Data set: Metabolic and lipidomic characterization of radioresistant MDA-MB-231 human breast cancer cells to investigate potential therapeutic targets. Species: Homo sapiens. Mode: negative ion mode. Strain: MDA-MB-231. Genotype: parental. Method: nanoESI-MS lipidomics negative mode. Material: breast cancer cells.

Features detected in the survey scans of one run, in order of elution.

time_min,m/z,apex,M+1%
1.32,641.3,2.5e3,-
1.32,1065.4,2.3e3,-
1.32,1012.6,2.3e3,63
1.32,538.1,5.4e3,-
1.32,568.2,5.2e3,-
1.32,718.6,4.0e3,67
1.32,557.3,3.2e3,-
1.32,619.1,3.0e3,-
1.32,600.2,2.5e3,-
1.32,749.6,2.3e3,-
1.33,591.1,3.6e3,-
1.33,618.1,3.1e3,62
1.33,805.8,2.7e3,-
1.33,631.3,2.4e3,-
1.33,831.5,2.8e3,-
1.33,747.2,2.7e3,-
1.33,642.2,2.4e3,-
1.33,837.6,2.2e3,-
1.33,635.1,2.1e3,-
1.33,509.0,5.8e3,-
1.33,587.9,5.5e3,-
1.33,556.9,4.4e3,-
1.33,759.5,4.3e3,-
1.33,864.5,3.3e3,59
1.33,784.7,2.5e3,-
1.33,1062.5,2.4e3,-
1.33,622.7,2.4e3,-
1.33,612.6,5.1e3,-
1.33,590.3,4.2e3,-
1.33,888.6,3.5e3,-
1.33,558.1,3.5e3,-
1.33,862.6,2.5e3,-
1.33,1066.9,2.3e3,-
1.33,1041.5,2.3e3,-
1.34,510.2,3.3e3,-
1.34,549.8,3.0e3,-
1.34,597.3,3.0e3,-
1.34,632.6,2.8e3,-
1.34,579.1,2.7e3,-
1.34,639.9,2.5e3,-
1.34,605.2,2.5e3,-
1.34,859.6,2.4e3,-
1.34,718.3,2.2e3,-
1.34,616.4,4.2e3,-
1.34,606.5,3.6e3,-
1.34,807.0,3.6e3,-
1.34,812.5,2.7e3,-
1.34,844.4,2.3e3,-
1.34,533.3,2.2e3,-
1.34,631.7,2.2e3,-
1.34,616.1,5.3e3,-
1.34,600.0,3.5e3,-
1.34,615.5,3.1e3,-
1.34,844.5,2.3e3,-
1.34,577.1,3.0e3,-
1.34,812.5,2.8e3,-
1.34,820.5,2.2e3,-
1.34,1061.4,2.1e3,-
1.35,559.4,4.8e3,-
1.35,590.3,3.9e3,-
1.35,614.2,3.4e3,-
1.35,615.1,3.1e3,-
1.35,806.7,2.8e3,-
1.35,581.3,2.6e3,-
1.35,613.3,3.2e3,-
1.35,746.5,2.8e3,-
1.35,838.5,2.6e3,58
1.35,834.2,2.5e3,-
1.35,722.6,2.5e3,-
1.35,1041.0,2.5e3,-
1.35,625.5,2.2e3,-
1.35,832.1,2.1e3,-
1.35,807.4,4.9e3,-
1.35,759.6,4.8e3,-
1.35,511.1,4.8e3,-
1.35,538.4,4.5e3,-
1.35,809.9,3.1e3,-
1.35,837.5,2.7e3,-
1.35,1036.7,2.2e3,-
1.35,622.2,2.1e3,-
1.35,760.8,5.0e3,-
1.35,556.9,4.5e3,-
1.35,773.7,2.3e3,-
1.35,577.9,5.8e3,-
1.35,592.1,5.5e3,-
1.35,632.9,3.3e3,-
1.35,594.9,3.2e3,-
1.35,774.6,2.4e3,-
1.35,589.6,2.3e3,-
1.36,718.6,4.3e3,-
1.36,747.3,4.2e3,-
1.36,632.2,3.7e3,-
1.36,576.9,2.7e3,-
1.36,630.3,2.5e3,-
1.36,548.2,2.4e3,-
1.36,539.9,2.4e3,-
1.36,792.5,2.2e3,-
1.36,816.4,2.2e3,-
1.36,596.2,5.4e3,-
1.36,807.5,5.1e3,-
1.36,590.0,4.6e3,-
1.36,861.7,3.6e3,-
1.36,593.5,3.2e3,-
1.36,560.0,3.1e3,-
1.36,864.5,2.9e3,-
1.36,510.5,2.7e3,-
1.36,621.1,2.2e3,-
1.36,641.7,2.2e3,-
1.36,810.6,3.5e3,-
1.36,581.8,3.0e3,-
1.36,883.6,2.8e3,-
1.36,614.9,2.5e3,-
1.36,620.4,2.5e3,-
1.36,833.2,2.3e3,-
1.36,1069.4,2.2e3,-
1.36,539.1,5.6e3,-
1.36,534.2,3.7e3,-
1.36,805.6,3.7e3,-
1.36,1040.5,3.1e3,-
1.36,750.6,2.4e3,-
1.36,1014.5,2.4e3,-
1.36,512.3,2.2e3,-
1.36,636.2,2.1e3,-
1.36,538.0,4.9e3,-
1.36,806.7,3.2e3,-
1.36,624.3,3.1e3,-
1.36,833.6,3.1e3,-
1.36,818.2,3.0e3,-
1.36,757.5,2.7e3,-
1.36,553.2,2.5e3,-
1.36,597.7,2.4e3,-
1.36,634.6,2.3e3,-
1.36,1060.5,2.3e3,84
1.36,749.6,2.2e3,-
1.37,583.3,4.4e3,-
1.37,1088.6,2.6e3,-
1.37,773.6,2.4e3,-
1.37,676.0,2.2e3,-
1.37,597.3,3.6e3,-
1.37,552.3,2.8e3,-
1.37,718.8,2.7e3,-
1.37,776.7,2.6e3,-
1.37,812.1,2.3e3,-
1.37,556.3,2.5e3,-
1.37,716.6,2.4e3,-
1.37,744.7,2.2e3,-
1.37,612.4,4.3e3,-
1.37,836.5,3.8e3,-
1.37,810.4,3.1e3,-
1.37,549.2,2.7e3,-
1.37,1038.2,2.2e3,-
1.37,720.6,2.1e3,-
1.38,508.6,3.1e3,-
1.38,766.6,2.5e3,-
1.38,804.5,2.2e3,-
1.38,816.4,2.2e3,-
1.38,885.0,2.1e3,-
1.38,864.6,3.6e3,-
1.38,581.3,2.9e3,-
1.38,776.6,2.9e3,-
1.38,507.2,2.6e3,-
1.38,819.4,2.5e3,-
1.38,805.7,2.4e3,-
1.38,576.6,2.2e3,-
1.38,758.0,4.3e3,-
1.38,1068.4,3.1e3,-
1.38,577.4,2.7e3,-
1.38,837.7,2.6e3,-
1.38,590.1,4.6e3,-
1.38,550.1,4.1e3,-
1.38,809.3,3.4e3,-
1.38,626.3,3.1e3,-
1.38,580.8,2.9e3,-
1.38,774.4,2.6e3,-
1.38,641.9,2.5e3,-
1.38,595.0,5.2e3,-
1.38,576.1,4.1e3,-
1.38,775.6,3.7e3,-
1.38,818.6,3.5e3,-
1.38,511.9,2.6e3,-
1.38,1040.9,2.3e3,-
1.38,605.9,2.2e3,-
1.39,808.3,4.2e3,76
1.39,596.4,4.1e3,-
1.39,757.7,3.4e3,-
1.39,510.7,3.3e3,-
1.39,551.4,2.5e3,-
1.39,835.5,5.4e3,-
1.39,761.5,4.0e3,-
1.39,590.4,4.0e3,-
1.39,577.5,3.4e3,-
1.39,552.2,3.2e3,-
1.39,580.9,3.1e3,-
1.39,1068.8,2.8e3,83
1.39,549.0,2.4e3,-
1.39,719.8,2.3e3,-
1.39,634.7,2.3e3,-
1.39,641.2,2.2e3,-
1.39,784.8,3.3e3,-
1.39,889.6,3.2e3,-
1.39,632.1,3.0e3,-
1.39,640.0,2.9e3,-
1.39,617.1,2.9e3,-
1.39,913.6,2.2e3,-
1.39,539.1,5.7e3,-
1.39,567.1,4.5e3,-
1.39,746.6,2.9e3,-
1.39,624.4,2.6e3,-
1.39,757.5,2.3e3,-
1.39,887.3,4.2e3,65
1.39,632.6,2.7e3,-
1.39,631.0,2.7e3,-
1.39,635.1,2.7e3,-
1.39,1066.7,2.6e3,-
1.39,578.7,2.5e3,-
1.40,596.2,5.6e3,-
1.40,615.9,5.2e3,-
1.40,538.0,5.1e3,-
1.40,818.5,4.0e3,-
1.40,783.6,3.2e3,-
1.40,616.2,5.1e3,-
1.40,807.5,4.8e3,-
1.40,806.3,3.6e3,-
1.40,538.4,5.7e3,-
1.40,761.3,5.2e3,54
1.40,607.0,4.4e3,-
1.40,888.7,4.0e3,-
1.40,534.4,3.7e3,-
1.40,593.2,3.4e3,-
1.40,1042.7,2.4e3,-
1.40,533.1,2.4e3,-
1.40,883.5,2.3e3,-
1.40,1041.3,2.1e3,-
1.40,759.5,4.6e3,-
1.40,718.6,3.6e3,-
1.40,600.0,3.1e3,56
1.40,834.8,3.0e3,-
1.40,812.3,2.4e3,-
1.40,640.9,2.3e3,-
1.41,560.2,4.2e3,-
1.41,589.7,4.1e3,-
1.41,805.5,3.7e3,-
1.41,722.5,2.3e3,-
1.41,1063.1,2.2e3,-
1.41,791.5,2.2e3,-
1.41,580.2,4.0e3,-
1.41,719.6,3.5e3,-
1.41,567.7,2.7e3,-
1.41,809.6,2.6e3,-
1.41,837.2,2.2e3,-
1.41,718.3,2.2e3,-
1.41,844.3,2.1e3,-
1.41,558.6,5.4e3,-
1.41,761.0,4.3e3,-
1.41,510.1,2.9e3,-
1.41,591.7,2.9e3,-
1.41,631.3,2.2e3,-
1.41,1040.0,2.2e3,-
1.41,553.3,2.1e3,-
1.41,566.8,3.5e3,-
1.41,552.2,3.3e3,-
1.41,620.1,2.2e3,-
1.41,634.0,2.8e3,-
1.42,1063.5,2.6e3,-
1.42,812.8,2.3e3,-
1.42,598.0,3.3e3,-
1.42,834.5,3.2e3,-
1.42,581.6,2.5e3,-
1.42,805.3,2.8e3,-
1.42,1066.4,2.5e3,-
1.42,630.3,2.4e3,-
1.42,614.6,2.2e3,-
1.42,582.3,5.6e3,-
1.42,861.7,3.5e3,-
1.42,776.6,3.5e3,38
1.42,510.4,3.1e3,-
1.42,722.6,2.5e3,-
1.42,560.6,5.7e3,-
1.42,748.6,5.5e3,51
1.42,596.2,5.4e3,-
1.42,758.4,3.9e3,-
1.42,614.1,3.3e3,-
1.42,533.1,2.7e3,-
1.42,811.0,2.5e3,-
1.42,1041.2,2.5e3,-
1.42,552.5,2.3e3,-
1.42,732.6,2.1e3,-
1.43,578.1,5.7e3,-
1.43,886.6,5.3e3,-
1.43,557.1,4.4e3,-
1.43,579.8,2.7e3,-
1.43,818.9,2.5e3,71
1.43,512.1,2.4e3,-
1.43,789.5,5.2e3,-
1.43,509.6,3.6e3,-
1.43,762.2,2.9e3,-
1.43,1040.7,2.6e3,-
1.43,745.6,2.1e3,-
1.43,833.1,2.1e3,-
1.43,762.7,2.1e3,-
1.43,580.2,3.9e3,-
1.43,718.7,3.5e3,-
1.43,581.0,3.0e3,-
1.43,632.1,3.0e3,-
1.43,625.9,2.3e3,-
1.44,835.7,5.2e3,-
1.44,612.7,4.7e3,-
1.44,560.0,4.2e3,-
1.44,606.2,3.0e3,-
1.44,764.6,2.4e3,-
1.44,883.7,2.4e3,-
1.44,621.2,2.2e3,-
1.44,590.1,4.7e3,-
1.44,510.4,4.4e3,-
1.44,589.1,4.2e3,-
1.44,1067.7,2.6e3,-
1.44,534.3,4.8e3,-
1.44,784.1,3.6e3,-
1.44,615.0,3.2e3,-
1.44,597.1,3.2e3,-
1.44,762.4,3.1e3,-
1.44,632.5,3.0e3,-
1.44,601.9,2.1e3,-
1.44,509.1,5.6e3,-
1.44,565.8,5.5e3,-
1.44,615.5,3.8e3,-
1.44,784.1,3.5e3,-
1.44,579.9,3.2e3,-
1.44,774.6,2.7e3,-
1.44,716.5,2.4e3,-
1.44,804.6,2.3e3,-
1.44,766.5,2.1e3,-
1.44,568.3,5.1e3,-
1.44,596.0,4.7e3,-
1.44,807.0,3.7e3,-
1.44,831.5,3.6e3,-
1.44,607.7,3.5e3,-
1.44,540.1,3.4e3,-
1.44,618.0,2.9e3,-
1.44,539.7,2.8e3,-
1.44,773.5,2.3e3,-
1.44,818.1,2.1e3,-
1.45,510.1,3.4e3,-
1.45,719.6,3.0e3,68
1.45,630.6,2.6e3,-
1.45,757.6,2.2e3,-
1.45,582.2,5.0e3,-
1.45,1038.3,2.5e3,-
1.45,1036.7,2.4e3,-
1.45,785.0,4.3e3,-
1.45,558.6,4.1e3,-
1.45,748.6,3.9e3,59
1.45,508.6,3.4e3,-
1.45,510.7,3.0e3,-
1.45,746.6,2.4e3,-
1.45,833.9,2.4e3,-
1.45,512.2,2.3e3,-
1.45,863.6,5.6e3,-
1.45,583.8,5.5e3,-
1.45,595.2,5.5e3,-
1.45,558.3,4.2e3,-
1.45,790.4,3.7e3,-
1.45,579.1,3.3e3,-
1.45,569.2,3.2e3,-
1.45,836.7,3.1e3,-
1.45,577.2,3.1e3,-
1.45,783.9,3.0e3,-
1.45,775.6,2.9e3,-
1.45,790.8,2.6e3,-
1.45,1064.4,2.2e3,-
1.45,587.5,5.0e3,-
1.45,808.6,4.2e3,-
1.45,576.3,3.5e3,-
1.45,591.5,3.1e3,-
1.45,818.4,2.9e3,-
1.45,820.4,2.6e3,-
1.45,599.3,2.5e3,-
1.45,589.7,2.4e3,-
1.45,1062.9,2.2e3,-
1.45,571.0,2.2e3,-
1.46,568.1,5.1e3,-
1.46,889.6,3.5e3,-
1.46,775.8,3.0e3,74
1.46,750.6,2.2e3,-
1.46,721.6,2.1e3,-
1.46,538.2,5.2e3,-
1.46,611.9,4.7e3,-
1.46,637.3,2.3e3,-
1.46,539.0,5.3e3,-
1.46,592.5,4.4e3,-
1.46,1065.6,2.2e3,-
1.46,1039.5,2.2e3,-
1.46,578.8,2.2e3,-
1.46,611.3,5.4e3,-
1.46,861.6,4.0e3,-
1.46,791.5,2.7e3,-
1.46,569.4,2.5e3,-
1.46,636.3,2.1e3,-
1.47,509.1,5.6e3,-
1.47,582.7,4.4e3,-
